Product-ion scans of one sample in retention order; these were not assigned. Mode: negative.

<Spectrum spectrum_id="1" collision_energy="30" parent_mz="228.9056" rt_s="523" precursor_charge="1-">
<mzs>112.9845 196.9155 228.9056 68.9945 102.9280</mzs>
<intensities>1.000 0.704 0.360 0.261 0.042</intensities>
</Spectrum>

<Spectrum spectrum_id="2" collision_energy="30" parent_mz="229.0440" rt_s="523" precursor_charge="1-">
<mzs>112.9845 196.9155 68.9945 102.9281</mzs>
<intensities>1.000 0.730 0.268 0.044</intensities>
</Spectrum>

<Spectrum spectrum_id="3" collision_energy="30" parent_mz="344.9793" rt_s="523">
<mzs>280.9833 167.1099 225.1237 249.2450 86.8937 133.9764 59.0158</mzs>
<intensities>1.000 0.123 0.120 0.115 0.112 0.112 0.103</intensities>
</Spectrum>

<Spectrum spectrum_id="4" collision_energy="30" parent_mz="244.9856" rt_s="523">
<mzs>180.9888 118.9231</mzs>
<intensities>1.000 0.451</intensities>
</Spectrum>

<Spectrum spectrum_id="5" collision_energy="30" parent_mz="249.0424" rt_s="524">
<mzs>248.9734 249.0044 248.9433</mzs>
<intensities>1.000 0.007 0.006</intensities>
</Spectrum>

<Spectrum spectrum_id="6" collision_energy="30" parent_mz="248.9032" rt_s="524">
<mzs>248.9734 248.9427 248.9012 248.9493 248.9971</mzs>
<intensities>1.000 0.007 0.006 0.005 0.005</intensities>
</Spectrum>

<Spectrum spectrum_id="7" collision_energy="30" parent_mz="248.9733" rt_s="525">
<mzs>248.9734 248.9424 248.9972 249.0034</mzs>
<intensities>1.000 0.007 0.006 0.005</intensities>
</Spectrum>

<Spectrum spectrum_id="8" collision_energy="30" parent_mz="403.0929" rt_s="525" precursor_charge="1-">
<mzs>115.9196 100.9325 158.9748 222.0030 107.0214 66.9350 81.9427 152.9671 149.0135 91.0827</mzs>
<intensities>1.000 0.746 0.685 0.272 0.060 0.057 0.054 0.053 0.050 0.045</intensities>
</Spectrum>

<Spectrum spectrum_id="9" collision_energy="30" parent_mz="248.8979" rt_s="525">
<mzs>248.9734 249.0044 248.9012</mzs>
<intensities>1.000 0.008 0.005</intensities>
</Spectrum>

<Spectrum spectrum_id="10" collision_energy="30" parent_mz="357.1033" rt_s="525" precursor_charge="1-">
<mzs>112.9845 68.9945</mzs>
<intensities>1.000 0.244</intensities>
</Spectrum>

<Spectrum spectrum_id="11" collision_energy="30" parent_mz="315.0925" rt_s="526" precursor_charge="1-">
<mzs>112.9845 68.9945 224.8950 172.1606 102.1142</mzs>
<intensities>1.000 0.211 0.125 0.044 0.041</intensities>
</Spectrum>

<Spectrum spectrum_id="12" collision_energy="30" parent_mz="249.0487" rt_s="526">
<mzs>248.9734 249.0039 248.9427 248.8984</mzs>
<intensities>1.000 0.007 0.005 0.005</intensities>
</Spectrum>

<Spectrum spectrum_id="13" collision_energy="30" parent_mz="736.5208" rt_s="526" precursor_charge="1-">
<mzs>736.5221 117.8917 472.2153 366.0530 131.0328 371.2939 529.1122 97.9793 63.9121 75.9279</mzs>
<intensities>1.000 0.443 0.439 0.435 0.430 0.429 0.411 0.391 0.377 0.345</intensities>
</Spectrum>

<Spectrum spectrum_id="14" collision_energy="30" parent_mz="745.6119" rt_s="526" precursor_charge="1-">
<mzs>336.1097 459.0632 412.8588 537.6965 57.0115</mzs>
<intensities>1.000 0.848 0.846 0.776 0.727</intensities>
</Spectrum>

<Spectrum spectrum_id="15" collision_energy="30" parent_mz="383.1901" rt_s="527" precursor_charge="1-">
<mzs>116.9274 383.1902 99.9248 112.9846 115.9198 84.9376 371.1891 162.0408 184.1149 362.2959</mzs>
<intensities>1.000 0.720 0.261 0.257 0.165 0.139 0.130 0.095 0.086 0.084</intensities>
</Spectrum>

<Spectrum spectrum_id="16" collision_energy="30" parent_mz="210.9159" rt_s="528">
<mzs>116.9287 210.9162 112.9844</mzs>
<intensities>1.000 0.690 0.073</intensities>
</Spectrum>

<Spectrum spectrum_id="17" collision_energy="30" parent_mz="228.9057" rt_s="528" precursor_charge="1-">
<mzs>112.9846 196.9155 228.9056 68.9945 102.9281</mzs>
<intensities>1.000 0.787 0.402 0.282 0.045</intensities>
</Spectrum>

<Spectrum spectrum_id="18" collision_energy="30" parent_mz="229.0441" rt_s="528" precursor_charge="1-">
<mzs>112.9845 196.9156 68.9945 102.9281</mzs>
<intensities>1.000 0.757 0.273 0.048</intensities>
</Spectrum>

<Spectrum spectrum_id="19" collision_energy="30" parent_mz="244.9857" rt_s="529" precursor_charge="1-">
<mzs>180.9887 118.9231</mzs>
<intensities>1.000 0.623</intensities>
</Spectrum>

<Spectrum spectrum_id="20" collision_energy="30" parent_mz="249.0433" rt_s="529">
<mzs>248.9734 249.0043 249.0456</mzs>
<intensities>1.000 0.008 0.006</intensities>
</Spectrum>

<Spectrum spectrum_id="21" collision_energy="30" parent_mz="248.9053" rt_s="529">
<mzs>248.9735 248.9428 248.8989 249.0037 248.9972</mzs>
<intensities>1.000 0.007 0.006 0.005 0.005</intensities>
</Spectrum>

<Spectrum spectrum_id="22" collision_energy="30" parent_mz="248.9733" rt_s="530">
<mzs>248.9734 249.0039 248.9426 249.0452</mzs>
<intensities>1.000 0.007 0.006 0.005</intensities>
</Spectrum>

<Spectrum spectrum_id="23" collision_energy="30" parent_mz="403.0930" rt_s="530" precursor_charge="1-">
<mzs>115.9196 158.9747 100.9324 221.9958 222.0118 66.9152 218.0214 380.0404</mzs>
<intensities>1.000 0.679 0.671 0.146 0.116 0.053 0.051 0.050</intensities>
</Spectrum>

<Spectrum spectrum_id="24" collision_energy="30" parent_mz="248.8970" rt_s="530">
<mzs>248.9734 249.0043 248.9433</mzs>
<intensities>1.000 0.008 0.005</intensities>
</Spectrum>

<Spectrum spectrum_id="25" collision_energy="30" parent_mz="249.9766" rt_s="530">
<mzs>249.9769 103.9191 160.9899</mzs>
<intensities>1.000 0.008 0.006</intensities>
</Spectrum>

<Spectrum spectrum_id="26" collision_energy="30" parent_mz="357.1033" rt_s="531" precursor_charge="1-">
<mzs>112.9845 68.9945</mzs>
<intensities>1.000 0.245</intensities>
</Spectrum>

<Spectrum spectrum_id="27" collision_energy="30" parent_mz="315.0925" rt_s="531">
<mzs>112.9845 68.9945 264.8768 113.0346 63.0550 255.0466 94.0816</mzs>
<intensities>1.000 0.251 0.049 0.043 0.042 0.040 0.040</intensities>
</Spectrum>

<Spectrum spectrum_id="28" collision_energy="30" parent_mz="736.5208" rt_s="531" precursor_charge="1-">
<mzs>736.5209 486.0591 624.3771 475.2269 589.4159 84.9442 220.0388 61.9830 139.9462 78.0512</mzs>
<intensities>1.000 0.188 0.185 0.177 0.172 0.172 0.165 0.163 0.158 0.156</intensities>
</Spectrum>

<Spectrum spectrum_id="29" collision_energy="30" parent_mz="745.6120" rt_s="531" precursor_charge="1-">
<mzs>224.7652 224.7525 65.9351 175.7825 511.8218 92.1066 156.8747 90.9840 133.9274 90.0114</mzs>
<intensities>1.000 0.869 0.599 0.546 0.515 0.492 0.453 0.448 0.441 0.434</intensities>
</Spectrum>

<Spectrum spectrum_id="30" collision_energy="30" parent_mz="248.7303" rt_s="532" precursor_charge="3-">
<mzs>62.2425 62.2445</mzs>
<intensities>1.000 0.722</intensities>
</Spectrum>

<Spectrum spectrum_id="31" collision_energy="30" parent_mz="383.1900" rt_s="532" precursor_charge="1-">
<mzs>116.9275 383.1898 99.9246 222.2144 112.9845 115.9196 371.1896 359.8688 211.7617 109.9050</mzs>
<intensities>1.000 0.781 0.398 0.351 0.260 0.238 0.104 0.100 0.094 0.092</intensities>
</Spectrum>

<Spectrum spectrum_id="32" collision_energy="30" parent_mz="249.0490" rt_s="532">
<mzs>248.9734 249.0044 248.9496 248.9436 249.0467</mzs>
<intensities>1.000 0.007 0.006 0.006 0.005</intensities>
</Spectrum>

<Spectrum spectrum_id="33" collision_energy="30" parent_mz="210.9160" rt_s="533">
<mzs>116.9286 210.9162 112.9844</mzs>
<intensities>1.000 0.686 0.088</intensities>
</Spectrum>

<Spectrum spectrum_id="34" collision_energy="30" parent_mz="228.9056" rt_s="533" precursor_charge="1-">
<mzs>112.9845 196.9155 228.9056 68.9945 102.9280</mzs>
<intensities>1.000 0.842 0.452 0.276 0.047</intensities>
</Spectrum>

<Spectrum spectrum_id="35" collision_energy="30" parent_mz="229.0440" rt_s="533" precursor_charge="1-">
<mzs>112.9845 196.9156 68.9945 102.9280</mzs>
<intensities>1.000 0.765 0.278 0.046</intensities>
</Spectrum>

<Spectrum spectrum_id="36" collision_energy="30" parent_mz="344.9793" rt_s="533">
<mzs>280.9839 183.0617 191.1864 179.8753 116.1525</mzs>
<intensities>1.000 0.139 0.132 0.118 0.113</intensities>
</Spectrum>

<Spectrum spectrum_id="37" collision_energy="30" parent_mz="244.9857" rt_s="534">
<mzs>180.9888 118.9231</mzs>
<intensities>1.000 0.458</intensities>
</Spectrum>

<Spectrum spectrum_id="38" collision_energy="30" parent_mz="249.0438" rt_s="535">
<mzs>248.9734 248.9428 248.9494 248.9020 248.9971</mzs>
<intensities>1.000 0.007 0.005 0.005 0.005</intensities>
</Spectrum>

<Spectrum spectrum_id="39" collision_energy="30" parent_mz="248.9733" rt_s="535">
<mzs>248.9733 249.0043 248.9495 249.0455 248.9437</mzs>
<intensities>1.000 0.007 0.006 0.005 0.005</intensities>
</Spectrum>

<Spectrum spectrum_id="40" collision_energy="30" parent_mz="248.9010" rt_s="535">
<mzs>248.9734 249.0036 248.9424 248.9496</mzs>
<intensities>1.000 0.006 0.006 0.005</intensities>
</Spectrum>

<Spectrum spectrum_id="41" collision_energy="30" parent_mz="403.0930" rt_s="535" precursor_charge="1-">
<mzs>115.9196 100.9325 158.9748 222.0089 221.9928 69.9492 72.9290 296.2510 225.1259 222.0215</mzs>
<intensities>1.000 0.687 0.503 0.192 0.116 0.054 0.054 0.052 0.051 0.051</intensities>
</Spectrum>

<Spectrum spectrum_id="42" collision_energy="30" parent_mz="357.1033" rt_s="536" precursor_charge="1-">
<mzs>112.9845 68.9945</mzs>
<intensities>1.000 0.214</intensities>
</Spectrum>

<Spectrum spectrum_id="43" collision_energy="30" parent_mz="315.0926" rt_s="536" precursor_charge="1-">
<mzs>112.9845 68.9945 223.0868 223.0729 133.1243 141.0238 63.9724 100.0535 145.1238 226.0335</mzs>
<intensities>1.000 0.257 0.156 0.057 0.049 0.048 0.048 0.044 0.043 0.043</intensities>
</Spectrum>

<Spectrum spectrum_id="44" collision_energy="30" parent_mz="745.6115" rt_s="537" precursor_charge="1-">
<mzs>224.8958 188.1396 332.9393 159.1039 306.3119 52.9370 644.8852 303.1046 210.1349 64.9767</mzs>
<intensities>1.000 0.521 0.464 0.384 0.378 0.369 0.363 0.353 0.350 0.339</intensities>
</Spectrum>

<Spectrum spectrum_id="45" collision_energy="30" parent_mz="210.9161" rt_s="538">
<mzs>116.9286 210.9160 112.9846</mzs>
<intensities>1.000 0.667 0.062</intensities>
</Spectrum>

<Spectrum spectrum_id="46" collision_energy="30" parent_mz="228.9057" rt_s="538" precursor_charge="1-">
<mzs>112.9845 196.9155 228.9056 68.9945 102.9280</mzs>
<intensities>1.000 0.768 0.412 0.270 0.042</intensities>
</Spectrum>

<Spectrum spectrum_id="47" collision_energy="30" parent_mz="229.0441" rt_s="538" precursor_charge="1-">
<mzs>112.9845 196.9155 68.9945 102.9281</mzs>
<intensities>1.000 0.763 0.277 0.050</intensities>
</Spectrum>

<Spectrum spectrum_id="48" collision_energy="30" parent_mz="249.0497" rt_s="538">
<mzs>248.9734 249.0037 248.9424 248.9494 249.0458</mzs>
<intensities>1.000 0.007 0.006 0.006 0.005</intensities>
</Spectrum>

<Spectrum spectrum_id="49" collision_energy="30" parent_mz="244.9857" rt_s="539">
<mzs>180.9889 118.9232</mzs>
<intensities>1.000 0.418</intensities>
</Spectrum>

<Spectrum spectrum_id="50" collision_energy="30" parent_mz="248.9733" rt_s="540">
<mzs>248.9734 249.0044</mzs>
<intensities>1.000 0.008</intensities>
</Spectrum>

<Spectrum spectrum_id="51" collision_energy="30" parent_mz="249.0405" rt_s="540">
<mzs>248.9734 249.0042</mzs>
<intensities>1.000 0.008</intensities>
</Spectrum>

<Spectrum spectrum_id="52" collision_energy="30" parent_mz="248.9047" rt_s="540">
<mzs>248.9734 248.9425 248.9493 248.9022 248.9972 249.0036</mzs>
<intensities>1.000 0.007 0.005 0.005 0.005 0.005</intensities>
</Spectrum>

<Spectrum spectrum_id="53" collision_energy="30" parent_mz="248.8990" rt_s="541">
<mzs>248.9734 248.9427 248.9006 248.9972 248.9493 249.0037</mzs>
<intensities>1.000 0.007 0.005 0.005 0.005 0.005</intensities>
</Spectrum>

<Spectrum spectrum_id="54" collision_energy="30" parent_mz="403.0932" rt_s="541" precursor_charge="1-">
<mzs>115.9196 158.9746 100.9325 221.9960 222.0110 113.9693 296.3675 69.0988</mzs>
<intensities>1.000 0.651 0.563 0.139 0.085 0.047 0.046 0.042</intensities>
</Spectrum>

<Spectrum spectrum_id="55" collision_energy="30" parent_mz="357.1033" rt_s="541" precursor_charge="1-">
<mzs>112.9845 68.9945</mzs>
<intensities>1.000 0.216</intensities>
</Spectrum>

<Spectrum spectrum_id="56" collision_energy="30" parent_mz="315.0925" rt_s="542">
<mzs>112.9845 68.9945 223.0842 197.0390</mzs>
<intensities>1.000 0.232 0.137 0.041</intensities>
</Spectrum>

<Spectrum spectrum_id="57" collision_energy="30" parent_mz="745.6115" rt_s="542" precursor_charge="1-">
<mzs>224.8938 549.5755 562.3477 180.1243 662.4427 60.9689 144.9184 213.1756 179.1917 65.9659</mzs>
<intensities>1.000 0.470 0.408 0.385 0.375 0.372 0.370 0.368 0.366 0.354</intensities>
</Spectrum>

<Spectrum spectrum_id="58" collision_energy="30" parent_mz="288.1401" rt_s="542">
<mzs>245.0848 222.2212 202.0294 115.9200 116.9277 99.9247 100.9327 185.2014 86.8623 131.1392</mzs>
<intensities>1.000 0.747 0.308 0.271 0.238 0.203 0.169 0.155 0.136 0.128</intensities>
</Spectrum>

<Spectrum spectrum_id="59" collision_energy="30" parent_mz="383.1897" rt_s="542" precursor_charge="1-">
<mzs>116.9274 383.1899 222.2068 99.9247 112.9844 115.9197 222.2210 195.2138 68.9944 212.9598</mzs>
<intensities>1.000 0.683 0.622 0.411 0.329 0.279 0.201 0.134 0.127 0.124</intensities>
</Spectrum>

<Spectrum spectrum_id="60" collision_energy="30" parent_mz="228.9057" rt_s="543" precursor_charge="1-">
<mzs>112.9845 196.9155 228.9056 68.9945 102.9281</mzs>
<intensities>1.000 0.768 0.379 0.254 0.042</intensities>
</Spectrum>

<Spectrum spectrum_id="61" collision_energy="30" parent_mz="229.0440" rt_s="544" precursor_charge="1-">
<mzs>112.9845 196.9155 68.9945 102.9280</mzs>
<intensities>1.000 0.792 0.265 0.049</intensities>
</Spectrum>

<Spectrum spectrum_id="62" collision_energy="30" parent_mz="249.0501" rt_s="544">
<mzs>248.9734 249.0044 248.9496 248.9433</mzs>
<intensities>1.000 0.006 0.006 0.006</intensities>
</Spectrum>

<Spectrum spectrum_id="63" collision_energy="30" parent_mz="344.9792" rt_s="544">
<mzs>280.9835 222.6646 81.7483 222.6505 301.5336 110.8073 125.2139 59.1807 119.1629 69.6808</mzs>
<intensities>1.000 0.459 0.139 0.137 0.136 0.135 0.126 0.124 0.117 0.116</intensities>
</Spectrum>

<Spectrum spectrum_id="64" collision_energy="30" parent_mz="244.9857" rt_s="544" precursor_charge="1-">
<mzs>180.9889 118.9232</mzs>
<intensities>1.000 0.432</intensities>
</Spectrum>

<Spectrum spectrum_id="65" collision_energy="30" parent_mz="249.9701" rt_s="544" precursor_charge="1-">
<mzs>103.9191 160.9898</mzs>
<intensities>1.000 0.604</intensities>
</Spectrum>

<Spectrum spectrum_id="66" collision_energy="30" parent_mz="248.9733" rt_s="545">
<mzs>248.9734 62.2425</mzs>
<intensities>1.000 0.010</intensities>
</Spectrum>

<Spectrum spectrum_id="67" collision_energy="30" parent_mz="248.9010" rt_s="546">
<mzs>248.9734 248.9429 249.0042 249.0455 248.9971 248.9494</mzs>
<intensities>1.000 0.007 0.006 0.006 0.005 0.005</intensities>
</Spectrum>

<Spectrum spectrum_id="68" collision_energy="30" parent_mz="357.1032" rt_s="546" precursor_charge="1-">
<mzs>112.9845 68.9944 222.0100</mzs>
<intensities>1.000 0.225 0.071</intensities>
</Spectrum>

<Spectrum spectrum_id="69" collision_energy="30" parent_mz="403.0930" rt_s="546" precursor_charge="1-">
<mzs>115.9196 100.9325 158.9746 222.0081 221.9937 315.8144 321.9929 75.8742 348.8853 96.8723</mzs>
<intensities>1.000 0.700 0.573 0.155 0.107 0.054 0.052 0.049 0.049 0.049</intensities>
</Spectrum>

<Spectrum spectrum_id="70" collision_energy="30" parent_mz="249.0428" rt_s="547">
<mzs>248.9734 248.9429 248.9972 248.9493</mzs>
<intensities>1.000 0.008 0.005 0.005</intensities>
</Spectrum>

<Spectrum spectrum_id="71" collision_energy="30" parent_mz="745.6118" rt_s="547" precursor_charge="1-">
<mzs>223.0951 223.0843 66.0561 645.6185 699.8056 392.0732 370.1159 102.1118 125.1227 90.9596</mzs>
<intensities>1.000 0.644 0.508 0.470 0.461 0.458 0.457 0.446 0.429 0.415</intensities>
</Spectrum>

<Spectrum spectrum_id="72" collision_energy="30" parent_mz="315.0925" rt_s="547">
<mzs>112.9845 68.9945 223.0783 223.0932 223.1074</mzs>
<intensities>1.000 0.297 0.103 0.061 0.042</intensities>
</Spectrum>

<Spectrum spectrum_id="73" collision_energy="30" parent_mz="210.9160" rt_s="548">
<mzs>116.9286 210.9161 112.9844</mzs>
<intensities>1.000 0.665 0.078</intensities>
</Spectrum>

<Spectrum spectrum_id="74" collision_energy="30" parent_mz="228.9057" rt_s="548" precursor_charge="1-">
<mzs>112.9845 196.9156 228.9057 68.9945</mzs>
<intensities>1.000 0.780 0.388 0.267</intensities>
</Spectrum>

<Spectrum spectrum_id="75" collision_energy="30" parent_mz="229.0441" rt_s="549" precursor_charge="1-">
<mzs>112.9845 196.9155 68.9945 102.9280</mzs>
<intensities>1.000 0.829 0.277 0.051</intensities>
</Spectrum>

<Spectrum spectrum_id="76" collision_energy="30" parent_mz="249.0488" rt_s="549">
<mzs>248.9734 249.0043 248.9012 248.9434</mzs>
<intensities>1.000 0.008 0.006 0.005</intensities>
</Spectrum>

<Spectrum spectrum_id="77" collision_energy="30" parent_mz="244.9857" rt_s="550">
<mzs>180.9888 118.9231</mzs>
<intensities>1.000 0.450</intensities>
</Spectrum>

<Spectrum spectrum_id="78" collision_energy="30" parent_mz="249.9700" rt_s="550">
<mzs>103.9191 160.9901 112.9844 87.9242</mzs>
<intensities>1.000 0.693 0.511 0.511</intensities>
</Spectrum>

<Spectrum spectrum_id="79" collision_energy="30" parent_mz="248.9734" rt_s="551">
<mzs>248.9734 249.0043 248.9433</mzs>
<intensities>1.000 0.008 0.005</intensities>
</Spectrum>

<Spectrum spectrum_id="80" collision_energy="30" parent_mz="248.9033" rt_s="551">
<mzs>248.9734 248.9432 249.0043 249.0445</mzs>
<intensities>1.000 0.007 0.006 0.005</intensities>
</Spectrum>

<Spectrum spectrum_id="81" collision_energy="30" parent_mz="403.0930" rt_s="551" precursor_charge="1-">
<mzs>115.9196 100.9324 158.9747 222.0090 221.9949 116.9273 243.9621 387.4099 193.7961</mzs>
<intensities>1.000 0.631 0.541 0.156 0.123 0.060 0.060 0.047 0.043</intensities>
</Spectrum>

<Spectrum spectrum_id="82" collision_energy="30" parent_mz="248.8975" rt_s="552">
<mzs>248.9733 249.0035 248.9011 248.9971 248.9424</mzs>
<intensities>1.000 0.006 0.006 0.006 0.006</intensities>
</Spectrum>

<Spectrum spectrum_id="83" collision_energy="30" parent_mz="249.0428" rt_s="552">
<mzs>248.9734 248.9431 249.0043 248.9496</mzs>
<intensities>1.000 0.007 0.006 0.006</intensities>
</Spectrum>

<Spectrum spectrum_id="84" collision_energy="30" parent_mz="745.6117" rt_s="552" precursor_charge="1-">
<mzs>223.0984 223.0849 575.2583 204.1226 637.1155 553.6989 598.0944 378.6907 235.1342 247.8367</mzs>
<intensities>1.000 0.802 0.429 0.406 0.405 0.398 0.389 0.378 0.365 0.364</intensities>
</Spectrum>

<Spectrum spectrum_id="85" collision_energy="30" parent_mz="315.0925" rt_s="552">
<mzs>112.9845 68.9945 65.9485 71.9992 65.9166 262.2600</mzs>
<intensities>1.000 0.282 0.045 0.044 0.042 0.042</intensities>
</Spectrum>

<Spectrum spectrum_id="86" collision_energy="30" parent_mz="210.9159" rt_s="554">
<mzs>116.9286 210.9161 112.9845</mzs>
<intensities>1.000 0.754 0.085</intensities>
</Spectrum>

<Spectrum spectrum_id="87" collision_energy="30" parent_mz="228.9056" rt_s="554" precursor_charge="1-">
<mzs>112.9845 196.9155 228.9056 68.9945 102.9280</mzs>
<intensities>1.000 0.855 0.423 0.282 0.047</intensities>
</Spectrum>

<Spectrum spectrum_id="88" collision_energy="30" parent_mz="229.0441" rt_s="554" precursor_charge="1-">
<mzs>112.9845 196.9155 68.9945 102.9280</mzs>
<intensities>1.000 0.730 0.267 0.047</intensities>
</Spectrum>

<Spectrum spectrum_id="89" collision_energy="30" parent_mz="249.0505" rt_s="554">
<mzs>248.9734 248.9432 249.0044 248.8985</mzs>
<intensities>1.000 0.007 0.006 0.005</intensities>
</Spectrum>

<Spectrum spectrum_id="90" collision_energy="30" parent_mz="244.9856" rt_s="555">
<mzs>180.9888 118.9231</mzs>
<intensities>1.000 0.500</intensities>
</Spectrum>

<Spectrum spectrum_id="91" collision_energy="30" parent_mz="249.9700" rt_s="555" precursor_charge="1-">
<mzs>103.9191 160.9899</mzs>
<intensities>1.000 0.762</intensities>
</Spectrum>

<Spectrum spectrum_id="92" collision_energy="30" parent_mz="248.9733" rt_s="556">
<mzs>248.9734 249.0037 248.9494 248.9425 248.9972 248.9000</mzs>
<intensities>1.000 0.007 0.006 0.005 0.005 0.005</intensities>
</Spectrum>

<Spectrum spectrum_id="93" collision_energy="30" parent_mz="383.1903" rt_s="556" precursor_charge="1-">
<mzs>116.9274 383.1898 112.9845 222.2011 222.2164 99.9246 115.9197 225.1269 111.8550 124.1628</mzs>
<intensities>1.000 0.705 0.636 0.456 0.374 0.334 0.266 0.208 0.150 0.147</intensities>
</Spectrum>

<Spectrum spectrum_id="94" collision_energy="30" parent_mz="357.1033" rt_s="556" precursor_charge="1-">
<mzs>112.9845 68.9945</mzs>
<intensities>1.000 0.231</intensities>
</Spectrum>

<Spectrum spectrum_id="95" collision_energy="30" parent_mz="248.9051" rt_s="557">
<mzs>248.9734 248.9425 248.9972 249.0034</mzs>
<intensities>1.000 0.007 0.006 0.005</intensities>
</Spectrum>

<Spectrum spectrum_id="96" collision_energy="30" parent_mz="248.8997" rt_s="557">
<mzs>248.9734 249.0042 248.9432 249.0450</mzs>
<intensities>1.000 0.006 0.006 0.005</intensities>
</Spectrum>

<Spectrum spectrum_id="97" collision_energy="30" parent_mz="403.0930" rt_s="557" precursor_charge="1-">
<mzs>115.9196 158.9747 100.9325 248.8155 391.8836 386.8596 292.1775 233.9657 68.9443</mzs>
<intensities>1.000 0.799 0.662 0.054 0.053 0.052 0.051 0.046 0.041</intensities>
</Spectrum>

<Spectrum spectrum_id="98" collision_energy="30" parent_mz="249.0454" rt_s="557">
<mzs>248.9734 248.9423 248.9972 249.0034</mzs>
<intensities>1.000 0.007 0.006 0.005</intensities>
</Spectrum>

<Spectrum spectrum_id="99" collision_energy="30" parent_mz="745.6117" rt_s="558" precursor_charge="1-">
<mzs>263.7774 630.4376 735.0928 68.9946 139.1507 78.9817 125.8762 91.0844 236.8175 136.8516</mzs>
<intensities>1.000 0.902 0.870 0.860 0.860 0.844 0.815 0.808 0.802 0.779</intensities>
</Spectrum>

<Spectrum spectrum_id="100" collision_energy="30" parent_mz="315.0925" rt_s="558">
<mzs>112.9845 68.9945 223.0788 205.9398 166.9690</mzs>
<intensities>1.000 0.243 0.125 0.043 0.041</intensities>
</Spectrum>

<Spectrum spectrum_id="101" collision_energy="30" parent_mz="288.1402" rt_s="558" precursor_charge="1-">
<mzs>245.0853 99.9247 115.9198 202.0296 116.9275 288.1404 255.8762 225.1255 100.9322 61.9995</mzs>
<intensities>1.000 0.307 0.178 0.176 0.175 0.140 0.137 0.134 0.124 0.113</intensities>
</Spectrum>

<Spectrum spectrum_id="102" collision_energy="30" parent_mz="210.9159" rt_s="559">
<mzs>116.9287 210.9161 112.9845</mzs>
<intensities>1.000 0.645 0.082</intensities>
</Spectrum>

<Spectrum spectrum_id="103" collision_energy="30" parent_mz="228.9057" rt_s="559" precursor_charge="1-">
<mzs>112.9845 196.9156 228.9057 68.9945 102.9280</mzs>
<intensities>1.000 0.782 0.387 0.278 0.046</intensities>
</Spectrum>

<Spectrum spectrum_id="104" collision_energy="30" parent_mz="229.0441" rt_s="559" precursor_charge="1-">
<mzs>112.9845 196.9156 68.9945 102.9281</mzs>
<intensities>1.000 0.720 0.267 0.047</intensities>
</Spectrum>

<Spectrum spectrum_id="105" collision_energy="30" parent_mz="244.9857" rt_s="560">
<mzs>180.9889 118.9231</mzs>
<intensities>1.000 0.446</intensities>
</Spectrum>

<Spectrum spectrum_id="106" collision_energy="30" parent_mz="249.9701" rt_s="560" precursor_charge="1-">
<mzs>103.9192 160.9899</mzs>
<intensities>1.000 0.756</intensities>
</Spectrum>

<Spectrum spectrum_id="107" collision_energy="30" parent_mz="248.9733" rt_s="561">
<mzs>248.9733 249.0040 248.8979</mzs>
<intensities>1.000 0.008 0.005</intensities>
</Spectrum>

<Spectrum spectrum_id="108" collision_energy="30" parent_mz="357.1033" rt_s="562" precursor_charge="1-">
<mzs>112.9845 68.9945</mzs>
<intensities>1.000 0.270</intensities>
</Spectrum>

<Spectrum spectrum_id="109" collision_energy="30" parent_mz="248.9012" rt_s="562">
<mzs>248.9734 248.9431 249.0042 248.9494 248.9971 249.0486</mzs>
<intensities>1.000 0.007 0.006 0.005 0.005 0.005</intensities>
</Spectrum>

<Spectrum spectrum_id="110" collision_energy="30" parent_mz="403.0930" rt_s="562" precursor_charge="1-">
<mzs>115.9196 158.9748 100.9324 221.9959 222.0117 225.1241</mzs>
<intensities>1.000 0.795 0.653 0.184 0.109 0.056</intensities>
</Spectrum>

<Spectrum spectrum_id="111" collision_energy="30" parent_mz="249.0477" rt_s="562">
<mzs>248.9735 248.9428 248.9008 248.9972 248.9493</mzs>
<intensities>1.000 0.008 0.005 0.005 0.005</intensities>
</Spectrum>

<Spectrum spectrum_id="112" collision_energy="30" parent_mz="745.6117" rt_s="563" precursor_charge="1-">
<mzs>384.7400 469.7143 193.7670 114.0594 53.0113 174.1946 266.3130 184.0051</mzs>
<intensities>1.000 0.873 0.868 0.839 0.800 0.759 0.737 0.736</intensities>
</Spectrum>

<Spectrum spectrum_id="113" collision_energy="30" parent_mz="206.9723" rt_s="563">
<mzs>162.9822 206.9724 118.9920</mzs>
<intensities>1.000 0.265 0.165</intensities>
</Spectrum>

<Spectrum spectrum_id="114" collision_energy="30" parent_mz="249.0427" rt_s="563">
<mzs>248.9734 248.9425 248.9972 248.9493</mzs>
<intensities>1.000 0.007 0.006 0.005</intensities>
</Spectrum>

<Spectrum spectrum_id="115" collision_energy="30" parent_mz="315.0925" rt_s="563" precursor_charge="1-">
<mzs>112.9845 68.9945 223.0781 223.0913 132.1440</mzs>
<intensities>1.000 0.258 0.091 0.065 0.040</intensities>
</Spectrum>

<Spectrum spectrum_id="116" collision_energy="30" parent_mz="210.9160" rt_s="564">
<mzs>116.9286 210.9161 112.9846</mzs>
<intensities>1.000 0.696 0.090</intensities>
</Spectrum>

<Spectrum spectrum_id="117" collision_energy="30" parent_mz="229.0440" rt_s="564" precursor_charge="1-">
<mzs>112.9845 196.9155 68.9946 102.9281</mzs>
<intensities>1.000 0.786 0.261 0.051</intensities>
</Spectrum>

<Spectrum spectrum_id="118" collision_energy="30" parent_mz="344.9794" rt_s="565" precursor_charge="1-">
<mzs>280.9831 250.1791 90.0534 90.9950 340.8185 91.0749 333.6907 249.0220 194.8604 115.9195</mzs>
<intensities>1.000 0.135 0.133 0.126 0.126 0.125 0.125 0.121 0.119 0.117</intensities>
</Spectrum>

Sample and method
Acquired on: Thermo Q Exactive HF-X Orbitrap
Study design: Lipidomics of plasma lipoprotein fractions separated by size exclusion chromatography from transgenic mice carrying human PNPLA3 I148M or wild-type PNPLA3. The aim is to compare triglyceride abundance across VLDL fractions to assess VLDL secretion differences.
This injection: run type: pooled QC; method: reversed phase C30, polarity switching; chromatography: Reversed phase; Thermo Accucore C30 (150 x 2.1 mm, 2.6 µm); material: Blood (plasma); sec fraction: QC Pool
Title: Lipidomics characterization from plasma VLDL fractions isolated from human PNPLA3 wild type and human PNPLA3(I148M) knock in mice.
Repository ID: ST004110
